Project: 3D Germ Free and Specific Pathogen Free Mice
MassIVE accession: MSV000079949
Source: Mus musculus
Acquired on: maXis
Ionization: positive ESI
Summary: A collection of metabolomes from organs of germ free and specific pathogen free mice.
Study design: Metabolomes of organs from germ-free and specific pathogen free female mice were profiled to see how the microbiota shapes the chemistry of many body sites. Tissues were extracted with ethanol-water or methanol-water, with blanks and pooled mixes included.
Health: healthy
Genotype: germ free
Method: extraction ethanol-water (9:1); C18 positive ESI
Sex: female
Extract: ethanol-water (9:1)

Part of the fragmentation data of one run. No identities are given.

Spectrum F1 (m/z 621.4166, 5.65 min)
110.0686;10.0
143.0550;14.0
184.0667;12.7
196.9241;7.6
201.1165;13.8
231.2369;14.0
275.1523;8.9
283.2164;7.6
287.2888;10.4
288.1082;13.1
293.1472;12.1
293.1915;9.1
306.8425;9.3
314.0927;11.2
330.0954;11.2
332.9040;10.2
333.9602;9.7
339.8381;11.7
341.2394;8.9
348.0850;12.3
357.2155;14.8
358.9082;11.4
360.1709;10.6
370.4211;16.7
377.2276;8.5
391.2074;7.6
400.4417;10.8
435.9543;9.3
463.8035;7.8
482.1587;11.9
503.8150;11.0
524.2571;9.7
531.0469;8.1
565.1883;9.3
577.1313;9.5
621.4176;100.0

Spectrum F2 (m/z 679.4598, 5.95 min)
115.0751;8.3
118.9172;8.9
128.9442;7.0
141.0127;6.7
164.9310;8.0
176.1385;5.3
221.1206;6.2
229.1465;7.3
231.0945;6.7
231.7689;5.3
279.1893;5.8
323.1543;10.1
332.9906;8.3
338.9038;5.7
343.8178;4.9
369.1706;4.9
371.2014;5.6
392.8047;4.8
397.1385;4.8
403.1866;4.8
413.9142;6.7
428.0500;5.7
451.0066;6.5
463.3791;6.6
468.2356;5.2
484.7980;5.7
485.1570;9.3
514.9268;6.7
594.9252;8.3
605.1751;5.6
616.3611;5.7
626.0270;8.8
667.1567;5.7
667.1926;6.9
677.9049;5.4
679.4583;100.0

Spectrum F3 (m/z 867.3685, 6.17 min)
119.0843;4.5
245.1046;3.3
245.8022;3.3
251.9517;4.1
262.1015;4.2
265.1450;4.9
339.1749;3.2
347.1879;3.1
359.1566;4.1
393.3094;3.5
397.1150;3.2
417.0303;4.8
437.1898;10.3
439.2266;4.2
440.7026;4.1
453.1159;3.7
453.1666;100.0
453.9583;4.5
454.1700;29.4
455.1665;8.3
457.0129;5.6
457.1617;3.9
462.2633;3.2
513.1110;3.5
562.6813;6.0
571.0441;4.4
579.1575;3.3
612.3313;3.4
620.1476;5.7
620.2961;3.7
651.0311;4.9
710.2468;3.2
783.2092;3.9
801.0278;3.5
804.4296;4.4
823.0454;4.5

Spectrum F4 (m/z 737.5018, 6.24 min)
136.0063;11.4
217.0660;16.0
283.0286;11.0
283.2192;11.0
318.9690;9.4
320.9317;8.3
349.2498;7.5
355.2114;7.7
417.0704;7.7
426.9976;13.5
432.9744;7.5
435.0284;9.2
437.1955;17.3
438.2059;7.5
439.1885;7.9
481.1500;8.3
500.9269;8.1
511.0321;10.2
512.2596;7.3
533.0358;7.1
566.9607;11.4
579.7836;9.8
612.9406;8.3
622.0789;7.3
625.0274;7.9
643.0159;14.1
649.1093;8.9
658.1299;12.5
675.5826;9.4
678.4118;7.9
699.2744;6.9
700.3528;6.5
701.2316;7.1
703.2122;8.5
726.9564;6.9
737.5031;100.0

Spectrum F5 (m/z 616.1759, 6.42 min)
131.0133;6.4
164.9311;9.5
177.1160;7.0
185.0819;6.5
205.0709;5.7
218.1130;5.8
249.1104;7.4
278.1872;9.6
312.3052;6.4
353.2625;7.4
359.0697;9.2
359.2430;6.9
364.0439;7.1
380.2562;6.3
383.2312;7.0
410.8786;8.0
411.4348;6.9
427.1581;6.0
437.1915;6.8
469.2385;8.1
498.1458;15.6
526.9088;8.1
542.1758;6.9
555.1580;9.2
556.1926;6.2
557.0931;5.9
557.1656;45.9
557.2568;11.1
558.1649;17.9
559.1569;11.6
567.7281;6.4
598.2415;8.4
598.5380;8.6
602.6935;5.7
614.1873;11.8
616.1766;100.0

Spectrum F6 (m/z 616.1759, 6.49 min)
98.9841;2.6
107.9660;2.3
128.9510;2.3
136.9168;1.8
172.9556;1.9
194.9983;2.1
198.1532;1.7
279.1264;1.9
307.1941;1.7
371.1633;1.8
371.2246;1.9
391.1850;2.0
403.0831;1.9
429.2562;2.1
439.4682;1.9
460.1970;1.8
462.0966;1.7
462.2119;1.7
499.0118;1.7
506.9651;2.0
520.9349;2.1
532.3162;1.9
543.1500;3.9
555.1609;4.8
556.1705;3.5
557.1631;35.7
557.3092;2.6
558.1650;18.0
559.1683;10.7
563.7426;2.1
581.3505;1.8
588.1666;2.1
604.7159;2.0
612.4295;1.8
614.1815;10.3
616.1765;100.0

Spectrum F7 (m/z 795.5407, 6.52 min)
97.9937;10.8
118.1014;8.6
133.1035;7.8
146.9806;8.0
184.0809;10.2
199.1001;9.6
204.0701;7.3
233.1814;7.4
282.1266;7.3
397.4120;7.3
437.2041;6.9
439.8683;10.8
439.9808;9.0
469.3290;6.6
475.1520;7.4
498.2171;6.3
511.0371;6.8
537.1472;6.4
556.1881;10.0
563.0159;8.0
584.9506;8.6
597.3911;8.6
602.9768;10.3
616.1738;7.8
625.2169;7.4
635.0168;10.2
645.2515;8.1
647.8698;8.8
678.2002;6.4
692.0873;9.0
695.3071;10.2
711.0308;7.4
728.3298;7.8
785.8480;8.6
792.4841;7.8
795.5450;100.0

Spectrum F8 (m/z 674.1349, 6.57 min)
142.9503;11.0
153.0500;13.4
256.8183;11.6
271.0262;13.2
273.0458;10.2
279.1928;10.4
333.2048;8.1
353.1693;11.2
365.2625;11.2
372.7966;8.9
391.2464;8.7
403.3146;10.6
411.1488;8.1
437.2042;13.2
474.2080;9.4
486.1999;8.5
500.1626;9.4
516.9319;10.0
521.1331;10.0
539.1302;9.8
544.9197;8.5
557.1632;19.5
564.2526;12.8
573.1360;12.0
594.1639;25.2
611.0333;11.6
612.1591;9.4
614.1885;14.6
615.1875;11.8
616.1763;100.0
617.1746;28.5
618.1827;9.8
628.9454;10.8
653.1325;8.1
656.1573;28.5
657.1830;10.2

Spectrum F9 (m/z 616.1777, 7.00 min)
86.0965;11.2
173.0030;10.1
184.0695;15.6
184.0884;12.2
211.1187;10.5
219.0568;9.5
271.1967;11.2
303.1871;13.7
305.1423;10.9
319.2245;39.2
320.2314;10.3
322.2715;10.5
335.2258;10.3
349.1838;11.6
435.2742;10.5
453.2773;11.2
459.1109;10.5
460.8034;10.7
471.1230;10.5
479.2433;9.1
498.1603;10.9
533.1290;8.8
534.3644;11.2
555.1487;11.6
555.1862;10.9
557.1624;34.1
557.6949;9.5
558.1548;28.0
558.1795;13.9
559.2794;10.1
569.0182;11.2
576.1388;9.1
599.4879;10.1
609.0015;9.3
614.1832;27.0
616.1742;100.0

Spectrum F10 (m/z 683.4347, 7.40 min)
117.9633;9.0
184.0795;33.8
185.0656;14.9
200.0945;15.1
205.0882;15.1
224.1165;13.5
233.1482;9.0
254.1337;14.0
339.3106;10.9
341.1476;10.6
341.3018;6.6
342.3088;10.9
357.1442;7.3
367.1686;7.8
369.1443;7.1
371.2364;12.3
387.6846;9.7
394.0946;9.7
394.9830;7.8
396.1849;12.1
398.9077;8.7
421.2059;11.8
430.0600;10.9
440.3524;8.7
470.7948;8.7
475.1732;8.7
520.2686;12.3
537.4011;8.7
568.2595;9.2
569.0795;8.3
618.2239;9.0
623.3053;13.5
624.3281;9.7
628.2680;11.1
645.2774;12.1
683.4349;100.0

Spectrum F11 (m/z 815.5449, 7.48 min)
164.9210;8.4
184.0721;20.0
185.0719;16.4
186.0759;10.1
198.1869;8.4
247.1599;8.6
301.0756;8.7
301.1446;11.9
369.2015;8.0
395.7654;7.1
419.9339;7.1
453.2810;7.1
471.1268;8.4
474.9660;6.8
483.0450;7.0
504.2923;7.3
506.4015;6.4
512.5079;8.0
515.7757;9.9
532.2430;6.2
534.4013;8.4
536.0976;10.2
537.3926;100.0
537.4667;9.3
538.3978;33.6
539.0888;6.4
539.3917;23.6
539.4511;7.4
540.4001;6.8
562.4457;6.4
587.3091;7.7
627.3862;7.3
630.1226;7.1
657.5344;8.6
758.4247;8.6
758.5944;6.2

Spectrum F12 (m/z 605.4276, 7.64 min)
144.0149;13.9
152.9322;11.1
164.9416;14.4
181.9451;10.2
183.9671;11.6
184.0399;12.5
184.0728;34.0
185.0850;12.3
197.1168;11.1
225.2072;14.4
245.1921;12.3
265.1033;10.7
279.0471;13.7
306.8672;11.8
307.2190;10.9
320.9433;11.1
322.2480;14.6
324.3353;14.4
335.2150;12.0
337.2270;10.0
339.2267;12.5
341.2984;9.5
349.2657;10.9
352.0127;12.7
355.1450;14.4
385.1880;10.0
425.3983;10.4
429.2733;10.2
436.8517;10.0
464.3049;11.8
475.0359;10.9
507.3823;15.1
510.2969;14.8
537.4891;16.7
547.3594;9.7
605.4201;100.0
